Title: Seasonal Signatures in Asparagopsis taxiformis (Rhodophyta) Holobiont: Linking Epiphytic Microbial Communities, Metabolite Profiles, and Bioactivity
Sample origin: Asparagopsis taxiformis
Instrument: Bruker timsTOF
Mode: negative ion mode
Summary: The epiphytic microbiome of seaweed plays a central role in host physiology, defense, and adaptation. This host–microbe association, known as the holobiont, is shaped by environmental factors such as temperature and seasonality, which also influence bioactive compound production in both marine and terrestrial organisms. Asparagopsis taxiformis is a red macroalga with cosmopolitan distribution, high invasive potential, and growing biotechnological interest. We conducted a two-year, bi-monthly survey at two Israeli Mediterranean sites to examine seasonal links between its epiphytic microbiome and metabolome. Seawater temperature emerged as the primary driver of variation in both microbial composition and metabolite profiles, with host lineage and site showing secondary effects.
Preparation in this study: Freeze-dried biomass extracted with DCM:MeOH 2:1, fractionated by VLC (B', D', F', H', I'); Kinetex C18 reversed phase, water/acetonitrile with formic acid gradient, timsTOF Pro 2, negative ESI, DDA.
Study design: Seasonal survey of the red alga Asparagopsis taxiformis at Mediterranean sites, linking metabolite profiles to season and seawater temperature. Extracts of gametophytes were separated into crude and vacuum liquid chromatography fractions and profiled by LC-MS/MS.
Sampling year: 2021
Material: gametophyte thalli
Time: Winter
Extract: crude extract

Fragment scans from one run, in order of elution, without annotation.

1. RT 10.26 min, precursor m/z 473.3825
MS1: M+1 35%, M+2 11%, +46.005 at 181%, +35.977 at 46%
0-15% | 219.0889 / 388.2755
50-100% | 473.3848

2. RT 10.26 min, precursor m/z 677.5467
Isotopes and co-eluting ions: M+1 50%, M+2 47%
50-100% | 126.9052

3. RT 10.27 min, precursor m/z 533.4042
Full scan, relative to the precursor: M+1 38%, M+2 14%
0-15% | 126.9056 / 475.3820
15-50% | 474.3865
50-100% | 473.3847

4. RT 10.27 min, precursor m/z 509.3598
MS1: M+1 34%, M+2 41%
50-100% | 126.9053 / 363.1838

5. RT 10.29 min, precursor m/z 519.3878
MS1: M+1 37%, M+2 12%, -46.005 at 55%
0-15% | 457.3526 / 474.3621
15-50% | 474.3858 / 475.3809
50-100% | 473.3849

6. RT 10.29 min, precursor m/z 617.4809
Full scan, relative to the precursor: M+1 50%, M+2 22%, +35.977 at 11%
0-15% | 533.3690
15-50% | 364.1902 / 532.3756 / 602.4562 / 603.4548 / 617.4841
50-100% | 363.1852 / 531.3696 / 601.4518

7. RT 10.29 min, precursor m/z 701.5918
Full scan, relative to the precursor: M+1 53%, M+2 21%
0-15% | 312.2922 / 643.5732
50-100% | 641.5727 / 642.5747

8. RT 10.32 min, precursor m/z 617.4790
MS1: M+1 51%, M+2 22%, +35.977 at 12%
0-15% | 283.2616 / 364.1721 / 532.3586 / 533.3673 / 603.4536
15-50% | 126.9063 / 364.1877 / 532.3759 / 602.4528 / 617.4822
50-100% | 363.1845 / 531.3691 / 601.4527

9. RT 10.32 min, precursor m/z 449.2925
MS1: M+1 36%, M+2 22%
0-15% | 365.1787
15-50% | 364.1874 / 434.2659
50-100% | 363.1848 / 433.2621

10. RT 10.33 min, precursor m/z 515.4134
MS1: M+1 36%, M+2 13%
15-50% | 184.9091
50-100% | 515.4133

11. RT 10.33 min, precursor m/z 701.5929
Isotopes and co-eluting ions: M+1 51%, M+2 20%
0-15% | 312.2902 / 643.5737
15-50% | 642.5753
50-100% | 641.5726

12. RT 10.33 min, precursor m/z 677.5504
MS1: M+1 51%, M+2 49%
50-100% | 126.9052

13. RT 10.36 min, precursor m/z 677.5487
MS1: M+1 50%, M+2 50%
0-15% | 677.5565
50-100% | 126.9050

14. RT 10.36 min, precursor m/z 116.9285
0-15% | 100.9244
50-100% | 116.9281

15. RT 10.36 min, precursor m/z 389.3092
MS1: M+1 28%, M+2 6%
15-50% | 331.2585
50-100% | 236.1034 / 329.2848

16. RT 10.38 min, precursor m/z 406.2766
15-50% | 139.0376 / 327.2709 / 387.2764
50-100% | 389.2535

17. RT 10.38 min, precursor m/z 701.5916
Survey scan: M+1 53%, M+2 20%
0-15% | 312.2915 / 643.5715
15-50% | 642.5746
50-100% | 641.5724

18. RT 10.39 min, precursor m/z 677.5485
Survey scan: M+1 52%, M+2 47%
50-100% | 126.9045

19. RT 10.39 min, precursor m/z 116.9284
50-100% | 100.9270 / 116.9284

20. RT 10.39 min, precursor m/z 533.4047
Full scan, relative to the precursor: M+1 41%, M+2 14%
0-15% | 475.3836
15-50% | 474.3872
50-100% | 473.3853

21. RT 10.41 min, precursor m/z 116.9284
15-50% | 100.9250
50-100% | 116.9286

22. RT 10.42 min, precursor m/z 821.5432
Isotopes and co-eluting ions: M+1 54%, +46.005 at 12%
15-50% | 126.9049 / 819.5245
50-100% | 821.5472

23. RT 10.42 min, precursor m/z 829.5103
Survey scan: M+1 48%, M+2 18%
0-15% | 126.9050 / 247.1695 / 250.1899 / 283.2085 / 485.2741 / 537.3063
15-50% | 302.2209 / 785.6658
50-100% | 249.1853 / 301.2170

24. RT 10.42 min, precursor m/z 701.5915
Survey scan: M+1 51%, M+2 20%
0-15% | 312.2896 / 643.5736
50-100% | 641.5715 / 642.5740

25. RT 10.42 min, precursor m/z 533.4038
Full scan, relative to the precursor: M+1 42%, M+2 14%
0-15% | 475.3846
15-50% | 474.3864
50-100% | 473.3838

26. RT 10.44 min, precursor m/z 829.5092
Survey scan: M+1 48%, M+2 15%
0-15% | 250.1906 / 253.0934 / 485.2766 / 537.3042 / 538.3116 / 769.4886 / 785.6667
15-50% | 302.2207
50-100% | 249.1858 / 301.2173

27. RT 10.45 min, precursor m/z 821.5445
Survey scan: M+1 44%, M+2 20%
50-100% | 126.9054 / 821.5457

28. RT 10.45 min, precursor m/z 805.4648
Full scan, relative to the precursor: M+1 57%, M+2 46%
15-50% | 249.1889 / 277.2179 / 315.1957 / 473.3759
50-100% | 126.9042 / 805.4579

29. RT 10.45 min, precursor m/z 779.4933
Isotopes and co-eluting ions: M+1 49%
0-15% | 126.9038 / 250.1907 / 305.1968 / 449.2940 / 485.2825 / 487.2900 / 488.2950 / 489.3104 / 702.5507 / 720.4749
15-50% | 235.0816 / 252.2036
50-100% | 249.1861 / 251.2018

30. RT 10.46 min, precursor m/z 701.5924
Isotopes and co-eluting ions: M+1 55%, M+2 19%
0-15% | 643.5775
15-50% | 642.5751
50-100% | 641.5725

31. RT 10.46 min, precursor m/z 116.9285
15-50% | 100.9247
50-100% | 116.9290

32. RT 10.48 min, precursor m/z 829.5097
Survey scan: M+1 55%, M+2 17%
0-15% | 247.1720 / 250.1886 / 253.0939 / 485.2717 / 537.3063 / 538.3112 / 770.4856 / 785.6664
15-50% | 302.2212
50-100% | 249.1855 / 301.2167

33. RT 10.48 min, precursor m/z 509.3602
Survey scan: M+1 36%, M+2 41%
15-50% | 363.1863 / 465.3161
50-100% | 126.9054 / 433.2637

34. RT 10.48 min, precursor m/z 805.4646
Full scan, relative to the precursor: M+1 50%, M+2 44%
15-50% | 315.1974
50-100% | 126.9032 / 805.4585

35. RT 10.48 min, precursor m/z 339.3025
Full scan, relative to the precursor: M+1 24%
50-100% | 251.2374

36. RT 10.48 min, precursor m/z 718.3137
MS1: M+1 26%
15-50% | 126.9027 / 255.2312 / 313.2912 / 671.6067 / 699.5634
50-100% | 312.2871

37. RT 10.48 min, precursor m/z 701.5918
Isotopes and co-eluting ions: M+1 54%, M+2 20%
0-15% | 643.5769
15-50% | 642.5746
50-100% | 641.5728

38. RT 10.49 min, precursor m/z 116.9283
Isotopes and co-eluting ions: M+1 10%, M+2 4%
15-50% | 100.9261
50-100% | 116.9283

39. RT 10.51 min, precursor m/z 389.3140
15-50% | 215.1466
50-100% | 329.2876

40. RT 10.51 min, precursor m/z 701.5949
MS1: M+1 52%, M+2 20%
0-15% | 643.5717
50-100% | 641.5733 / 642.5754

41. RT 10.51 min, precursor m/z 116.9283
15-50% | 100.9258
50-100% | 116.9285

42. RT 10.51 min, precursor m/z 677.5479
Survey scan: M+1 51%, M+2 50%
50-100% | 126.9047

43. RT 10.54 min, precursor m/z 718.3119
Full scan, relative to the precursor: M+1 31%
0-15% | 253.0928 / 551.2806 / 578.2551
15-50% | 313.2956
50-100% | 312.2903

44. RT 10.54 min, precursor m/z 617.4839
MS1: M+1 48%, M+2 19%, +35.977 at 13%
0-15% | 333.0648 / 365.1890 / 372.2047 / 603.4420 / 603.4627
15-50% | 364.1886 / 532.3737 / 602.4548 / 617.4857
50-100% | 363.1820 / 531.3726 / 601.4487

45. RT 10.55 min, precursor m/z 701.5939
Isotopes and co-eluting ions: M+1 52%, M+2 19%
0-15% | 643.5771
15-50% | 642.5746
50-100% | 641.5726

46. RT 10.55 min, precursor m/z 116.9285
15-50% | 100.9266
50-100% | 116.9289

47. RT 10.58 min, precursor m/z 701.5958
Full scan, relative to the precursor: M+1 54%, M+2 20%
0-15% | 643.5749
15-50% | 642.5751
50-100% | 641.5721

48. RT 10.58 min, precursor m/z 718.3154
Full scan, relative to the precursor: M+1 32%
0-15% | 168.0953 / 253.2157 / 255.2358 / 284.2988 / 313.2837 / 313.2925 / 699.5527
50-100% | 312.2923

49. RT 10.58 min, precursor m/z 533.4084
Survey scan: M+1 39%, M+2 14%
0-15% | 475.3880
15-50% | 474.3874
50-100% | 473.3851

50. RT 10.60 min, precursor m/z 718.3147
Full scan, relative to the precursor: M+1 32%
0-15% | 209.0892 / 247.1696 / 253.2185 / 255.2353 / 328.2880 / 702.5422
15-50% | 313.2944
50-100% | 312.2911

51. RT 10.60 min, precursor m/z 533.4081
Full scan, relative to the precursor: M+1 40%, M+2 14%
0-15% | 475.3837
15-50% | 474.3879
50-100% | 473.3851

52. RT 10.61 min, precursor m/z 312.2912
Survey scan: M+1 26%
50-100% | 183.0127 / 312.2935

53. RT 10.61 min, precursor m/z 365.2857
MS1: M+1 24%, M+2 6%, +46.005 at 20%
0-15% | 126.9036 / 269.2097 / 306.2036 / 307.1938
15-50% | 219.0886 / 289.1656
50-100% | 305.1982 / 365.2825

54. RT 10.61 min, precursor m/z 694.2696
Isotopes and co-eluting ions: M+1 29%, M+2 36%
50-100% | 126.9049 / 218.8330 / 531.3729

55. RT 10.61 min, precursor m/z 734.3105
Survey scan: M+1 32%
0-15% | 126.9046 / 300.2888 / 310.2717 / 344.2787 / 674.2719
15-50% | 267.2316 / 284.2946 / 311.2780 / 326.2768 / 329.2880
50-100% | 282.2822 / 328.2868

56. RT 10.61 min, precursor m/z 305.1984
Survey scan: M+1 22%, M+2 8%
50-100% | 219.0807 / 219.0894 / 289.1654 / 305.1981

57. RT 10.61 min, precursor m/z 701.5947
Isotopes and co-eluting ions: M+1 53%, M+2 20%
0-15% | 643.5748
50-100% | 641.5729 / 642.5750

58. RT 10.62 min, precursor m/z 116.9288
50-100% | 100.9260 / 116.9293

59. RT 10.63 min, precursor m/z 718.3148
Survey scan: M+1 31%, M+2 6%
15-50% | 313.2942
50-100% | 312.2913

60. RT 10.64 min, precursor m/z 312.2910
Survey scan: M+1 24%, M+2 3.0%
50-100% | 221.0652 / 312.2898
